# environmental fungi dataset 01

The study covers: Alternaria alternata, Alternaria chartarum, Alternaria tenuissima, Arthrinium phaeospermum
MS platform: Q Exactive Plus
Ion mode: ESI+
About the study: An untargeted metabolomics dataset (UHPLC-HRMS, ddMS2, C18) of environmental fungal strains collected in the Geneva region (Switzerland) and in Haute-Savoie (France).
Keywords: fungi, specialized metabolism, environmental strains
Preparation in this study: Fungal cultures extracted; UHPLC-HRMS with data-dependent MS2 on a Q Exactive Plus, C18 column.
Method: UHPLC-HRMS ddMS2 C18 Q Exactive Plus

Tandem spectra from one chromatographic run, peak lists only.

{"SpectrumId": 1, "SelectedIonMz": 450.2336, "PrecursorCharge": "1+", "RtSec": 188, "mz_values": [55.0552, 83.0499, 101.0606, 111.0445, 113.0604, 127.0759, 129.0558, 155.0704, 173.0811, 217.1074, 389.1824, 433.2074, 450.2338], "intensity_values": [153, 228, 23, 218, 87, 80, 22, 783, 160, 134, 101, 999, 337]}

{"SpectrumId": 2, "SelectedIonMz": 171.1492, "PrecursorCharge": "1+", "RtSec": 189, "mz_values": [53.9399, 55.0552, 67.0714, 69.0705, 72.0452, 83.0863, 88.9531, 89.0716, 97.0081, 97.0653, 121.9501, 126.9559, 130.0080, 144.9662, 147.9646, 148.0186, 153.1272, 171.1494], "intensity_values": [14, 97, 30, 46, 501, 148, 16, 608, 69, 13, 16, 51, 15, 45, 16, 68, 16, 999]}

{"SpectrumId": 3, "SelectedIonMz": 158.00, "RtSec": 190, "mz_values": [78.9978, 97.0082, 106.9924, 125.0028, 139.0183, 148.0186, 158.0031], "intensity_values": [150, 488, 273, 999, 46, 25, 24]}

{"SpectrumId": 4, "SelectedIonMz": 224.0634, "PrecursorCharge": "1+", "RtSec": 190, "mz_values": [73.0475, 79.0549, 93.0705, 96.9379, 102.9488, 106.9260, 111.9211, 114.9487, 117.1314, 119.0498, 121.0644, 132.9590, 137.9643, 141.9593, 150.0267, 153.9592, 155.9748, 156.9826, 159.9464, 159.9696, 165.0547, 174.9924, 177.9569, 182.9621, 200.9726, 208.0331, 210.0119, 224.0645], "intensity_values": [29, 38, 175, 90, 37, 23, 25, 166, 24, 26, 28, 230, 52, 24, 34, 28, 539, 208, 27, 24, 135, 50, 315, 41, 847, 98, 305, 999]}

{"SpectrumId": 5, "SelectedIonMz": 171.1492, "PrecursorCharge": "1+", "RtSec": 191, "mz_values": [53.9398, 55.0551, 67.0014, 69.0708, 72.0452, 83.0863, 88.9528, 89.0716, 97.0082, 120.0239, 121.9503, 126.9558, 130.0082, 135.1172, 144.9659, 148.0182, 171.1494], "intensity_values": [13, 115, 31, 52, 564, 168, 27, 630, 75, 30, 15, 43, 33, 14, 54, 68, 999]}

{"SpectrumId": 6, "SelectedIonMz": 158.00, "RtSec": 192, "mz_values": [78.9978, 97.0082, 106.9925, 125.0028, 139.0184, 148.0186, 158.0030], "intensity_values": [146, 495, 258, 999, 45, 27, 27]}

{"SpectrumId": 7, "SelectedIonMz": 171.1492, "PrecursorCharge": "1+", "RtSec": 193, "mz_values": [53.9399, 55.0551, 67.0708, 69.0706, 72.0452, 83.0862, 89.0716, 94.0614, 95.0861, 97.0082, 120.0242, 126.9560, 130.0083, 135.1167, 144.9662, 147.9643, 148.0185, 171.1494], "intensity_values": [37, 118, 27, 41, 590, 143, 612, 15, 14, 59, 26, 47, 37, 13, 44, 13, 85, 999]}

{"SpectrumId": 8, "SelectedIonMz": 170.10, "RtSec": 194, "mz_values": [55.9353, 70.9585, 87.9449, 88.9692, 92.0500, 93.0579, 105.9555, 113.9638, 114.9716, 123.9657, 128.9509, 128.9710, 146.9614, 146.9802, 148.9773, 170.0964], "intensity_values": [116, 23, 12, 58, 132, 195, 22, 13, 33, 24, 559, 56, 470, 81, 22, 999]}

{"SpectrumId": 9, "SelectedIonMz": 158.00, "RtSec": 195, "mz_values": [78.9977, 97.0081, 106.9924, 125.0028, 139.0184, 148.0185, 158.0030], "intensity_values": [163, 498, 296, 999, 42, 28, 28]}

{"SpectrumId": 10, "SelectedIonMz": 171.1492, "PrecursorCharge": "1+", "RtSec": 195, "mz_values": [55.0551, 67.0718, 69.0706, 72.0452, 83.0862, 89.0716, 94.0611, 97.0081, 120.0236, 126.9555, 128.9508, 130.0079, 144.9660, 148.0183, 171.1492], "intensity_values": [89, 23, 30, 572, 157, 557, 27, 50, 12, 32, 13, 34, 32, 73, 999]}

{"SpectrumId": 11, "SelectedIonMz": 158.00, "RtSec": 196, "mz_values": [78.9977, 97.0082, 102.0917, 106.9924, 125.0028, 139.0183, 148.0187, 158.0032], "intensity_values": [132, 467, 31, 274, 999, 41, 26, 23]}

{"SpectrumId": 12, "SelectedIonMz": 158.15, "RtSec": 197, "mz_values": [57.0707, 78.9977, 97.0082, 102.0918, 106.9924, 125.0028, 139.0183, 148.0187], "intensity_values": [42, 157, 514, 128, 295, 999, 47, 31]}

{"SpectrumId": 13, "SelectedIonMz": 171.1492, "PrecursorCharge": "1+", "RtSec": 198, "mz_values": [53.9399, 55.0552, 67.0006, 69.0706, 72.0452, 83.0863, 88.9532, 89.0716, 97.0082, 103.9398, 107.0858, 120.0241, 126.9556, 128.9509, 129.9527, 130.0080, 144.9662, 148.0184, 171.1493], "intensity_values": [14, 81, 25, 37, 541, 147, 12, 550, 61, 11, 12, 24, 42, 15, 13, 14, 38, 85, 999]}

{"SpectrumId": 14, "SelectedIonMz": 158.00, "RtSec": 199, "mz_values": [57.0708, 78.9978, 97.0082, 102.0919, 106.9925, 125.0028, 139.0183, 148.0189, 158.0029], "intensity_values": [106, 157, 480, 304, 283, 999, 43, 23, 24]}

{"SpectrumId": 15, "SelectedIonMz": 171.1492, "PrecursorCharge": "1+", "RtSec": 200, "mz_values": [53.9399, 55.0551, 67.0709, 69.0708, 72.0452, 78.9978, 83.0863, 88.9531, 89.0716, 97.0082, 120.0239, 121.9503, 126.9558, 130.0080, 144.9661, 147.9645, 148.0185, 171.1493], "intensity_values": [26, 111, 22, 49, 554, 25, 165, 25, 611, 59, 15, 16, 47, 30, 41, 13, 82, 999]}

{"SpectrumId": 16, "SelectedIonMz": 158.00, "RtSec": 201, "mz_values": [57.0708, 78.9977, 97.0081, 102.0918, 106.9924, 125.0028, 139.0183, 148.0186, 158.0031], "intensity_values": [35, 148, 481, 113, 292, 999, 48, 27, 24]}

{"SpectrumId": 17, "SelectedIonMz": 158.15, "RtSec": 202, "mz_values": [57.0708, 78.9977, 97.0082, 102.0919, 106.9924, 125.0028, 139.0183, 148.0188], "intensity_values": [30, 156, 490, 94, 280, 999, 48, 33]}

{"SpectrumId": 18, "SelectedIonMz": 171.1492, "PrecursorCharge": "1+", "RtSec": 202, "mz_values": [53.9399, 55.0551, 67.0708, 69.0706, 72.0452, 78.9979, 83.0863, 89.0716, 97.0083, 120.0239, 125.0965, 126.9557, 129.9533, 130.0080, 144.9661, 148.0187, 171.1493], "intensity_values": [14, 98, 30, 49, 598, 12, 145, 617, 54, 25, 14, 41, 27, 25, 37, 61, 999]}

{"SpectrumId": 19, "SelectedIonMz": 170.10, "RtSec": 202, "mz_values": [55.9353, 70.9585, 87.9450, 88.9692, 90.9480, 92.0500, 93.0579, 113.9643, 114.9716, 128.9510, 128.9711, 146.9615, 146.9806, 148.9771, 170.0965], "intensity_values": [89, 27, 13, 64, 14, 128, 205, 14, 30, 544, 30, 519, 111, 11, 999]}

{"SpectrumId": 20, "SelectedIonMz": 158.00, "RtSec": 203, "mz_values": [57.0708, 78.9977, 97.0082, 102.0918, 106.9924, 125.0028, 139.0181, 148.0186, 158.0031], "intensity_values": [23, 158, 490, 72, 287, 999, 47, 28, 26]}

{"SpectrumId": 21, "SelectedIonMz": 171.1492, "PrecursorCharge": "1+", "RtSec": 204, "mz_values": [53.9400, 55.0551, 67.0708, 69.0706, 72.0452, 83.0863, 88.9530, 89.0716, 97.0080, 107.0861, 120.0240, 126.9556, 130.0084, 144.9660, 148.0182, 171.1493], "intensity_values": [22, 98, 25, 39, 542, 162, 33, 555, 64, 14, 15, 31, 12, 38, 62, 999]}

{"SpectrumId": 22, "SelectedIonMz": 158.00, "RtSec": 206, "mz_values": [78.9978, 97.0082, 102.0918, 106.9925, 125.0029, 139.0184, 148.0189, 158.0030], "intensity_values": [149, 479, 52, 277, 999, 40, 25, 22]}

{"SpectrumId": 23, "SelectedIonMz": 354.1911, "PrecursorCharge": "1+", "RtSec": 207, "mz_values": [55.0552, 68.0503, 69.0707, 74.0244, 83.0863, 93.0704, 95.0861, 96.0449, 97.0294, 107.0860, 114.0553, 125.0237, 135.1171, 142.0500, 149.1331, 160.0607, 177.1281, 195.1381, 308.1856, 336.1808, 354.1922], "intensity_values": [67, 38, 112, 38, 53, 21, 22, 636, 32, 47, 108, 22, 23, 999, 38, 134, 58, 310, 58, 88, 131]}

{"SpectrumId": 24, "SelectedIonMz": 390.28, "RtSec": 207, "mz_values": [60.0453, 67.0551, 69.0707, 79.0550, 81.0708, 82.0659, 83.0496, 93.0705, 95.0863, 102.0557, 121.1017, 145.9548, 202.2409, 276.2336, 277.2169, 294.2433, 295.2269, 312.2534, 336.2533, 341.9432, 354.2637, 372.2745, 390.2848], "intensity_values": [577, 47, 34, 55, 55, 58, 34, 76, 79, 71, 39, 36, 38, 162, 230, 407, 54, 52, 169, 36, 339, 999, 714]}

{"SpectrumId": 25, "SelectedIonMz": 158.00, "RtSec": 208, "mz_values": [78.9978, 97.0082, 102.0918, 106.9924, 125.0028, 139.0182, 148.0185, 158.0032], "intensity_values": [141, 497, 45, 280, 999, 46, 32, 26]}

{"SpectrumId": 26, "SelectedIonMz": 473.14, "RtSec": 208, "mz_values": [65.0394, 121.0287, 133.0283, 139.0388, 149.0236, 175.0390, 193.0499, 219.0648, 341.0665, 359.0772, 385.0924, 429.1186, 473.1446], "intensity_values": [35, 67, 17, 20, 651, 41, 266, 14, 82, 66, 212, 221, 999]}

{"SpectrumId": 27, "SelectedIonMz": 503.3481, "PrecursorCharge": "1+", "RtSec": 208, "mz_values": [63.0275, 69.0704, 79.0550, 93.0707, 95.0858, 105.0700, 119.0859, 122.0605, 127.0548, 133.1008, 140.0706, 145.1010, 147.1182, 154.0863, 159.1175, 220.1353, 270.1848, 300.1982, 396.2899, 424.2845, 485.3376, 503.3465], "intensity_values": [29, 26, 50, 56, 43, 35, 55, 66, 30, 31, 243, 30, 35, 28, 49, 40, 31, 34, 119, 541, 999, 167]}

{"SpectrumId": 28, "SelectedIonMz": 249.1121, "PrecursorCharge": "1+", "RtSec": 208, "mz_values": [105.0704, 128.0624, 133.1013, 143.0856, 146.0727, 161.0961, 171.0807, 189.0911, 221.1173, 226.0431, 249.1120], "intensity_values": [40, 27, 49, 164, 53, 150, 46, 499, 999, 21, 31]}

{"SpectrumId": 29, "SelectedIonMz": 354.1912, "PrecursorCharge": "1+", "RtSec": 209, "mz_values": [55.0552, 69.0707, 74.0246, 83.0862, 93.0704, 95.0859, 96.0449, 114.0553, 125.0231, 135.1171, 142.0500, 149.1328, 160.0608, 167.1439, 177.1272, 195.1381, 290.1741, 308.1855, 336.1801, 354.1909], "intensity_values": [22, 102, 32, 29, 34, 27, 621, 134, 22, 65, 999, 27, 86, 28, 56, 303, 20, 66, 93, 141]}

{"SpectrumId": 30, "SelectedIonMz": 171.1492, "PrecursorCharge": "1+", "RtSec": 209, "mz_values": [55.0551, 67.0719, 69.0706, 72.0452, 83.0862, 88.9530, 89.0716, 97.0081, 126.9554, 130.0082, 144.9660, 147.9645, 148.0186, 171.1493], "intensity_values": [123, 27, 55, 550, 171, 14, 570, 61, 55, 34, 34, 15, 64, 999]}

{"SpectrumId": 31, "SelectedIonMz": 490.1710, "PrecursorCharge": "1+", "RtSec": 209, "mz_values": [148.1087, 149.0235, 193.0498, 385.0936, 429.1180, 473.1443], "intensity_values": [35, 567, 184, 106, 170, 999]}

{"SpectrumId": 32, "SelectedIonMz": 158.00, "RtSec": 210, "mz_values": [78.9977, 97.0082, 102.0918, 106.9924, 125.0028, 139.0183, 148.0185, 158.0026], "intensity_values": [145, 490, 29, 281, 999, 43, 24, 24]}

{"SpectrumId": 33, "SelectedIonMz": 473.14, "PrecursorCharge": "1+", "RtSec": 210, "mz_values": [65.0394, 90.8845, 121.0285, 133.0285, 149.0236, 173.8156, 193.0496, 262.1202, 262.9802, 341.0656, 359.0768, 382.3642, 385.0906, 429.1185, 473.1447], "intensity_values": [35, 33, 49, 28, 786, 25, 228, 26, 23, 52, 60, 25, 282, 268, 999]}

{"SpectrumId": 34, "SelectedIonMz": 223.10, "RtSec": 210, "mz_values": [73.0476, 91.0580, 121.0286, 149.0235, 177.0548, 192.9812, 207.0321, 209.0118], "intensity_values": [57, 87, 46, 999, 302, 21, 90, 199]}

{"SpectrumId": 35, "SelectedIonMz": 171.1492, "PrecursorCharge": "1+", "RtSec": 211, "mz_values": [55.0551, 69.0706, 72.0452, 83.0862, 88.9530, 89.0716, 97.0082, 120.0239, 126.9557, 130.0084, 135.1170, 144.9661, 147.9630, 148.0182, 171.1493], "intensity_values": [114, 45, 586, 172, 15, 613, 67, 13, 39, 36, 13, 39, 15, 88, 999]}

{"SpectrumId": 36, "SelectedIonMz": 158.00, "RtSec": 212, "mz_values": [78.9977, 97.0082, 102.0918, 106.9924, 125.0028, 139.0183, 148.0186, 158.0029], "intensity_values": [165, 523, 33, 273, 999, 47, 32, 29]}

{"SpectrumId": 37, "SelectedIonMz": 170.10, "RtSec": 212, "mz_values": [55.9353, 70.9586, 87.9452, 88.9691, 90.9483, 92.0500, 93.0579, 111.9845, 113.9639, 114.9720, 123.9659, 128.9510, 128.9711, 146.9615, 146.9805, 160.9764, 170.0965], "intensity_values": [114, 12, 12, 65, 14, 138, 202, 11, 25, 41, 13, 478, 29, 473, 88, 13, 999]}

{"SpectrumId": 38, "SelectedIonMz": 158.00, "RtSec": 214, "mz_values": [78.9978, 97.0082, 102.0919, 106.9925, 125.0028, 139.0181, 148.0186, 158.0031], "intensity_values": [155, 486, 28, 276, 999, 43, 29, 25]}

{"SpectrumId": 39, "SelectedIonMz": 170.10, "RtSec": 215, "mz_values": [55.9353, 70.9586, 72.9380, 87.9448, 88.9691, 90.9485, 92.0502, 93.0579, 106.9793, 111.9845, 114.9718, 123.9660, 128.9511, 128.9711, 130.9667, 146.9615, 146.9803, 160.9768, 170.0966], "intensity_values": [92, 28, 11, 20, 74, 10, 132, 220, 12, 13, 30, 12, 512, 29, 12, 492, 87, 12, 999]}

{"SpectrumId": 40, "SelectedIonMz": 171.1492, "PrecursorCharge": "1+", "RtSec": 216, "mz_values": [55.0551, 67.0704, 69.0707, 72.0452, 83.0863, 88.9532, 89.0716, 97.0080, 121.9501, 126.9557, 130.0082, 144.9662, 148.0184, 171.1493], "intensity_values": [89, 25, 51, 561, 141, 12, 577, 63, 13, 35, 26, 31, 76, 999]}
